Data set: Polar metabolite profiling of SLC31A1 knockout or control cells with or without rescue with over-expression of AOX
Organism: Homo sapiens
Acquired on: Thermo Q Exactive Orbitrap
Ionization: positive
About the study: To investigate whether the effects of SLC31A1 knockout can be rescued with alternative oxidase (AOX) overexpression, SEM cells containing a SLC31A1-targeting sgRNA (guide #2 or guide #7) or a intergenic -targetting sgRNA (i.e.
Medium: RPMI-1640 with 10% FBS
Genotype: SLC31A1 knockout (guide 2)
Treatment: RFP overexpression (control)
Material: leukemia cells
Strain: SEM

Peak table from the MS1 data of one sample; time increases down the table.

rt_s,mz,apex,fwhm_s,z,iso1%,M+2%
731,344.048,8.2e4,14,-,-,-
731,508.129,4.1e4,25,-,-,-
731,289.066,3.8e4,9,-,-,-
731,430.118,3.6e4,17,-,-,-
731,380.118,3.0e4,12,-,-,-
731,159.113,2.9e4,20,-,-,-
731,732.179,2.7e4,38,-,-,-
731,159.040,2.6e4,9,-,-,-
733,560.124,5.6e4,18,-,-,-
733,387.033,3.6e4,21,-,-,-
733,554.132,3.4e4,91,-,-,-
733,136.039,3.2e4,37,-,-,-
734,423.016,5.5e4,15,-,-,-
734,489.086,4.4e4,40,-,-,-
734,462.035,3.8e4,22,-,-,-
734,578.135,3.6e4,20,-,-,-
734,429.024,3.6e4,18,-,-,-
734,384.112,3.4e4,11,-,-,-
734,334.076,3.0e4,43,-,-,-
736,172.116,3.4e4,324,-,-,-
736,136.076,2.5e4,11,-,-,-
737,189.160,1.6e5,17,-,-,-
737,397.086,1.2e5,28,-,-,-
737,601.124,6.7e4,23,-,-,-
737,617.944,3.9e4,23,-,-,-
737,321.044,3.4e4,43,-,-,-
737,519.097,3.3e4,98,-,-,-
737,386.109,2.8e4,31,-,-,-
737,467.101,2.8e4,21,-,-,-
737,473.053,2.6e4,63,-,-,-
739,396.091,3.6e4,29,-,-,-
739,595.112,3.2e4,38,-,-,-
739,380.061,3.2e4,23,-,-,-
741,433.059,5.1e4,34,-,-,-
741,710.646,4.4e4,12,-,-,-
741,367.049,3.5e4,18,-,-,-
741,327.032,3.5e4,29,-,-,-
741,136.112,2.7e4,361,-,-,-
741,84.064,2.6e4,148,-,-,-
742,531.097,4.1e4,77,-,-,-
